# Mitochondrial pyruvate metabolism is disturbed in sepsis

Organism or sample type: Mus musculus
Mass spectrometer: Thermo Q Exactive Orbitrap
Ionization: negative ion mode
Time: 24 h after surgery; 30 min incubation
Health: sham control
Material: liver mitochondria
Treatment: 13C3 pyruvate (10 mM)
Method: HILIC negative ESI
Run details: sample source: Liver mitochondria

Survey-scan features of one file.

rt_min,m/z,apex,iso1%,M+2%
23.55,215.128,4.2e6,-,-
23.55,223.082,1.1e6,-,-
23.56,206.118,2.9e6,-,-
23.56,283.238,8.5e5,-,-
23.58,329.206,5.5e5,-,-
23.60,216.131,4.7e5,-,-
23.63,266.175,1.2e7,16,-
23.64,156.103,1.2e7,-,-
23.65,127.113,1.5e6,-,-
23.65,295.201,7.1e5,-,-
23.66,212.165,8.2e6,-,-
23.66,352.156,9.6e5,-,-
23.68,238.108,1.1e6,-,-
23.70,340.210,1.5e7,19,-
23.71,213.168,1.2e6,-,-
23.71,411.321,1.1e6,-,-
23.72,316.166,7.3e5,-,-
23.74,252.087,5.8e5,-,-
23.75,99.009,9.4e5,-,-
23.76,220.097,2.2e6,-,-
23.76,208.097,7.4e5,-,-
23.76,224.165,1.4e6,18,-
23.76,168.139,1.1e6,-,-
23.77,343.185,6.7e5,-,-
23.78,264.123,1.5e6,-,-
23.78,147.030,8.0e5,-,-
23.79,253.155,3.0e6,14,-
23.79,271.137,8.4e5,-,-
23.82,270.133,6.0e6,-,-
23.82,399.321,4.2e6,25,-
23.82,207.150,2.9e6,-,-
23.82,142.095,1.0e6,-,-
23.83,240.160,1.0e7,-,-
23.84,300.180,9.2e6,16,-
23.85,141.092,1.1e7,-,-
23.85,213.113,6.9e6,12,-
23.85,209.066,4.0e6,8,-
23.85,184.097,2.2e6,11,-
23.85,274.128,1.2e6,-,-
23.85,169.123,1.2e6,-,-
23.85,225.112,5.8e5,-,-
23.85,181.123,4.7e5,-,-
23.86,222.149,2.6e6,15,-
23.86,123.081,1.5e6,-,-
23.86,285.253,6.4e5,-,-
23.87,260.149,5.7e6,13,-
23.87,270.086,1.4e6,-,-
23.88,299.232,6.1e5,-,-
23.88,314.215,4.7e5,-,-
23.89,287.196,8.6e5,-,-
23.90,242.175,7.7e6,15,-
23.90,268.190,1.8e6,19,-
23.91,313.211,2.9e6,-,-
23.91,327.263,1.1e6,-,-
23.93,582.448,5.9e5,-,-
23.94,242.131,1.9e6,-,-
23.94,483.306,1.8e6,27,-
23.96,485.322,1.2e6,-,-
23.97,224.092,2.5e6,13,-
23.97,272.149,1.4e6,15,-
23.97,192.139,9.7e5,-,-
23.97,97.066,5.2e5,-,-
23.99,196.134,5.6e6,14,-
23.99,486.289,4.1e6,-,-
23.99,140.108,1.7e6,-,-
23.99,343.066,6.4e5,-,-
23.99,338.125,4.8e5,-,-
23.99,525.317,4.7e5,-,-
23.99,170.155,1.5e7,10,-
23.99,324.140,1.4e6,17,-
23.99,243.136,1.3e6,-,-
23.99,471.306,7.1e5,37,-
23.99,253.191,6.5e5,-,-
23.99,507.268,5.7e5,-,-
24.00,114.092,1.5e6,-,-
24.00,453.215,5.6e5,-,-
24.00,278.115,4.9e5,-,-
24.01,355.258,1.4e6,-,-
24.01,557.344,9.7e5,27,-
24.01,487.291,6.4e5,-,-
24.02,242.148,1.0e6,-,-
24.02,242.152,5.3e5,-,-
24.03,198.149,2.0e6,-,-
24.03,242.129,7.3e5,-,-
24.04,242.133,2.8e6,-,-
24.04,537.317,1.3e6,-,-
24.04,152.144,4.6e5,-,-
24.05,452.212,3.1e6,-,-
24.05,242.134,2.2e6,-,-
24.05,305.134,6.5e5,-,-
24.05,483.270,5.7e5,-,-
24.06,294.169,1.6e7,18,-
24.06,342.062,4.7e6,-,-
24.06,242.146,2.5e6,13,-
24.06,274.201,2.1e6,21,-
24.06,354.190,1.3e6,-,-
24.06,242.151,5.5e5,-,-
24.07,513.354,1.0e6,29,-
24.09,527.333,6.8e5,-,-
24.10,270.090,1.3e6,-,-
24.10,271.084,9.4e5,-,-
24.10,453.216,4.6e5,-,-
24.11,270.206,1.7e6,-,-
24.12,330.226,1.7e6,-,-
24.14,73.029,5.3e6,-,-
24.15,269.087,1.4e7,-,-
24.16,251.131,6.1e5,-,-
24.17,73.029,1.3e7,-,-
24.18,281.185,1.2e6,-,-
24.19,240.160,1.2e7,14,-
24.20,270.170,3.4e6,-,-
24.20,541.348,1.0e6,-,-
24.20,497.358,9.8e5,29,-
24.21,521.322,1.4e6,-,-
24.21,199.133,1.0e6,-,-
24.21,324.191,6.2e5,-,-
24.22,469.291,1.0e7,25,4
24.23,455.311,1.2e6,30,-
24.23,491.273,9.3e5,25,-
24.23,497.286,4.9e5,-,-
24.25,100.933,1.1e7,-,-
24.25,226.139,4.6e6,-,-
24.25,453.309,6.2e5,-,-
24.25,555.328,4.6e5,-,-
24.26,297.180,1.7e6,16,-
24.26,467.311,1.5e6,-,-
24.26,469.327,1.1e6,35,-
24.26,226.179,7.9e5,-,-
24.26,493.327,6.6e5,-,-
24.27,128.108,4.0e6,9,-
24.27,523.338,1.4e6,-,-
24.27,322.131,1.4e6,-,-
24.27,652.489,9.6e5,-,-
24.27,508.338,9.5e5,26,-
24.27,522.326,4.8e5,-,-
24.28,436.218,7.5e6,17,8
24.28,388.195,5.4e5,-,-
24.29,476.281,2.1e6,15,-
24.29,326.068,2.0e6,-,-
24.29,126.129,1.9e6,-,-
24.29,324.119,1.1e6,-,-
24.29,229.151,6.7e5,-,-
24.29,284.102,5.9e5,-,-
24.29,580.433,5.1e5,-,-
24.30,553.312,6.0e5,-,-
24.30,495.343,5.9e5,-,-
24.31,308.146,4.6e6,17,-
24.31,284.149,1.9e6,-,-
24.32,226.150,4.3e6,14,101
24.32,182.154,2.5e6,-,-
24.32,262.120,1.2e6,-,-
24.32,453.312,7.4e5,-,-
24.33,475.278,7.8e6,-,-
24.33,227.141,3.1e6,-,-
24.33,74.033,2.9e6,13,-
24.33,525.354,2.1e6,30,-
24.33,326.159,8.5e5,-,-
24.33,311.121,5.7e5,-,-
24.34,228.150,5.5e6,6,-
24.34,128.108,4.0e6,-,-
24.34,450.233,5.0e5,-,-
24.35,724.411,5.7e5,-,-
24.36,226.150,4.4e6,-,-
24.36,226.136,2.2e6,-,-
24.36,249.031,6.1e5,-,-
24.37,226.154,1.1e6,-,-
24.37,226.054,9.4e5,-,-
24.37,406.206,7.4e5,-,-
24.37,271.173,5.3e5,-,-
24.37,456.304,4.8e5,-,-
24.39,507.343,1.1e6,28,-
24.40,628.282,5.1e5,-,-
24.41,226.159,7.1e5,-,-
24.42,512.333,1.7e6,31,-
24.46,101.024,1.0e7,-,-
24.46,258.133,8.2e6,13,-
24.46,200.129,3.6e6,12,-
24.47,539.333,1.3e6,-,-
24.50,497.322,5.6e5,-,-
24.52,481.327,4.9e5,-,-
24.53,285.180,1.3e6,-,-
24.53,301.175,6.0e5,-,-
24.58,327.190,6.8e5,-,-
24.60,574.386,8.5e5,36,-
24.61,312.126,1.2e6,-,-
24.61,251.175,6.5e5,-,-
24.62,258.170,2.2e6,15,-
24.62,370.258,5.1e5,-,-
24.63,142.123,5.0e6,-,-
24.63,566.453,2.2e6,-,-
24.63,292.154,9.0e5,-,-
24.63,385.268,6.7e5,-,-
24.63,191.107,6.4e5,-,-
24.64,310.164,3.4e6,19,-
24.64,197.118,1.8e6,-,-
24.65,301.248,6.4e5,-,-
24.68,338.268,5.8e5,-,-
24.70,400.324,3.0e6,-,-
24.70,567.457,7.1e5,-,-
24.70,234.113,4.7e5,-,-
